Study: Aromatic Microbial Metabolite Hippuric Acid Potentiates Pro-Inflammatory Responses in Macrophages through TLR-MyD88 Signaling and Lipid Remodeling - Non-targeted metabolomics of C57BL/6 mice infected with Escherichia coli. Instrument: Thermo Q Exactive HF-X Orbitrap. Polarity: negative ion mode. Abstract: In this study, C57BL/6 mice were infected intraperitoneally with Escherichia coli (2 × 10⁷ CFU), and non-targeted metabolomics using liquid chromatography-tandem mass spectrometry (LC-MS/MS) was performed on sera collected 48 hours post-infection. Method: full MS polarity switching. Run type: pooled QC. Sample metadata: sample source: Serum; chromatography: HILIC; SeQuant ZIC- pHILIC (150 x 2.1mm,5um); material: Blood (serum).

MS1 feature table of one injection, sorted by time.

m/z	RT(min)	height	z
365.2334	1.86	9.7e5	-
151.0165	1.86	5.5e5	-
137.0009	1.86	5.5e5	-
170.0823	1.86	5.3e5	-
227.0047	1.86	5.3e5	-
226.0074	1.86	5.1e5	-
254.1165	1.86	4.5e5	-
211.0977	1.86	4.4e5	-
265.1812	1.86	3.5e5	-
184.0980	1.86	3.3e5	-
349.1423	1.86	2.9e5	-
177.0921	1.86	2.4e5	-
223.1341	1.86	2.4e5	-
145.3339	1.86	2.1e5	-
180.0194	1.88	3.4e6	-
519.3291	1.88	3.2e6	1
131.0713	1.88	3.1e6	-
139.0070	1.88	2.7e6	-
492.2502	1.88	1.5e6	1
125.0009	1.88	1.1e6	-
96.9697	1.88	9.4e5	-
578.3111	1.88	8.9e5	-
455.2209	1.88	8.2e5	-
568.3627	1.88	7.4e5	-
564.3313	1.88	6.6e5	-
603.3144	1.88	6.5e5	-
269.1761	1.88	5.8e5	-
137.0244	1.88	5.3e5	-
255.2411	1.88	4.7e5	-
542.3469	1.88	4.6e5	-
486.2753	1.88	4.2e5	-
583.3339	1.88	3.9e5	-
108.8142	1.88	3.5e5	-
164.0354	1.88	3.3e5	-
226.9878	1.88	3.2e5	-
297.1532	1.88	2.8e5	-
554.3109	1.90	2.7e6	1
419.2573	1.90	1.5e6	1
489.2822	1.90	1.4e6	-
540.3311	1.90	1.3e6	1
139.0829	1.90	9.0e5	-
512.2790	1.90	8.2e5	-
139.0846	1.90	8.2e5	-
236.0931	1.90	7.1e5	-
130.0873	1.90	6.5e5	-
421.2366	1.90	6.3e5	-
102.3102	1.90	6.1e5	-
395.2207	1.90	5.6e5	-
102.3113	1.90	5.0e5	-
538.3161	1.90	4.5e5	-
173.1183	1.90	4.2e5	-
139.0764	1.90	4.1e5	-
571.3455	1.90	3.9e5	-
181.0272	1.90	3.8e5	-
395.2572	1.90	3.6e5	-
541.3260	1.90	3.6e5	-
108.8153	1.90	3.4e5	-
568.3274	1.90	3.2e5	-
335.2231	1.90	3.2e5	-
139.3339	1.90	2.6e5	-
516.3098	1.90	2.5e5	-
363.2310	1.90	2.2e5	-
249.1500	1.90	2.2e5	-
462.2630	1.90	2.2e5	-
165.0557	1.92	2.0e6	-
204.0668	1.92	1.5e6	-
377.1973	1.92	1.0e6	-
415.1981	1.92	9.2e5	-
144.0455	1.92	7.0e5	-
542.3114	1.92	6.2e5	-
451.2471	1.92	5.9e5	-
222.0266	1.92	5.7e5	-
134.0843	1.92	5.6e5	-
309.1708	1.92	5.4e5	-
381.2050	1.92	4.9e5	-
279.2243	1.92	4.7e5	-
347.2232	1.92	4.3e5	-
183.0333	1.92	3.2e5	-
128.0843	1.94	3.8e6	-
245.0074	1.94	2.8e6	-
257.1761	1.94	2.3e6	-
167.0201	1.94	2.1e6	-
135.0452	1.94	2.0e6	-
190.1450	1.94	1.1e6	-
477.7394	1.94	1.1e6	2
528.2950	1.94	8.6e5	-
85.0659	1.94	6.9e5	-
168.9994	1.94	6.8e5	-
171.0664	1.94	4.8e5	-
215.0928	1.94	4.7e5	-
183.0151	1.94	4.7e5	-
157.0507	1.94	4.6e5	-
267.1604	1.94	4.0e5	-
101.8213	1.94	3.1e5	-
255.2271	1.94	3.0e5	-
217.1083	1.94	3.0e5	-
207.1027	1.94	2.8e5	-
93.0185	1.94	2.7e5	-
248.0803	1.94	2.1e5	-
85.0296	1.96	3.9e6	-
156.0668	1.96	2.3e6	-
127.0765	1.96	1.5e6	-
255.1606	1.96	1.3e6	-
179.0116	1.96	1.3e6	-
183.0668	1.96	1.2e6	-
93.0013	1.96	1.2e6	-
251.1291	1.96	1.1e6	-
201.1134	1.96	1.0e6	-
425.2315	1.96	9.7e5	-
143.0714	1.96	7.5e5	-
173.0455	1.96	7.5e5	-
159.0663	1.96	6.4e5	-
92.0217	1.96	6.4e5	-
143.0350	1.96	5.0e5	-
74.9908	1.96	4.9e5	-
201.0770	1.96	4.0e5	-
145.0506	1.96	3.7e5	-
165.0193	1.96	3.7e5	-
200.1294	1.96	3.6e5	-
187.0613	1.96	3.4e5	-
231.0876	1.96	3.2e5	-
127.0400	1.96	2.7e5	-
73.0295	1.97	2.8e6	-
188.0929	1.97	1.7e6	1
123.9020	1.97	4.0e5	-
150.0043	1.97	2.7e5	-
310.1300	1.97	2.1e5	-
84.0091	1.99	1.4e6	-
123.0216	1.99	2.6e5	-
169.0983	2.01	2.3e6	-
174.9567	2.01	6.8e5	-
128.0352	2.01	5.0e5	-
244.1191	2.01	4.7e5	-
137.9866	2.01	2.6e5	-
154.0370	2.03	3.6e5	-
100.9856	2.03	2.7e5	-
124.0403	2.03	2.5e5	-
170.9969	2.05	6.5e5	-
168.0501	2.05	3.8e5	-
147.0299	2.05	3.3e5	-
140.0717	2.05	2.3e5	-
161.0456	2.05	2.1e5	-
188.9863	2.12	4.0e6	-
138.0196	2.12	3.8e6	-
84.0091	2.12	2.0e6	-
84.0090	2.24	2.2e6	-
152.0352	2.24	5.4e5	-
167.0373	2.24	2.3e5	-
115.0763	2.26	3.2e6	-
460.2589	2.26	5.7e5	-
85.9996	2.27	3.9e5	-
311.2956	2.31	2.2e5	-
75.0033	2.33	1.3e6	-
74.9966	2.33	4.5e5	-
103.9989	2.35	2.9e5	-
204.9812	2.35	2.3e5	-
697.4826	2.37	2.9e5	-
135.9709	2.39	5.5e5	-
137.0226	2.39	2.6e5	-
333.2565	2.40	5.0e5	-
465.3048	2.40	3.0e5	-
142.0999	2.40	2.2e5	-
101.0607	2.42	3.5e6	-
281.2402	2.42	5.7e5	-
255.2266	2.42	3.5e5	-
278.2252	2.42	2.9e5	-
594.3422	2.44	3.1e5	-
275.2019	2.44	2.3e5	-
309.2800	2.46	8.3e5	-
108.9961	2.46	3.9e5	-
330.2521	2.46	2.7e5	-
112.9855	2.48	3.9e6	-
305.2486	2.48	7.9e5	-
270.2522	2.48	3.0e5	-
217.0177	2.48	2.5e5	-
265.2173	2.48	2.4e5	-
165.0556	2.50	4.4e5	-
167.0201	2.50	3.1e5	-
302.2208	2.50	2.7e5	-
226.1895	2.50	2.3e5	-
239.1654	2.52	4.8e5	-
331.2644	2.52	2.1e5	-
304.2363	2.53	8.0e5	-
329.2486	2.53	7.9e5	-
251.2017	2.53	5.7e5	-
320.2313	2.53	5.4e5	-
69.8098	2.53	3.4e5	-
249.1861	2.53	3.2e5	-
347.7121	2.53	2.6e5	-
141.0112	2.53	2.3e5	-
75.0099	2.55	3.3e6	-
188.0023	2.55	8.8e5	-
281.2408	2.55	8.2e5	-
267.2330	2.55	7.9e5	-
317.2123	2.55	5.9e5	1
281.2579	2.55	3.4e5	-
297.1530	2.55	3.3e5	-
242.2209	2.55	3.2e5	-
129.0192	2.55	3.2e5	-
183.0675	2.55	3.0e5	-
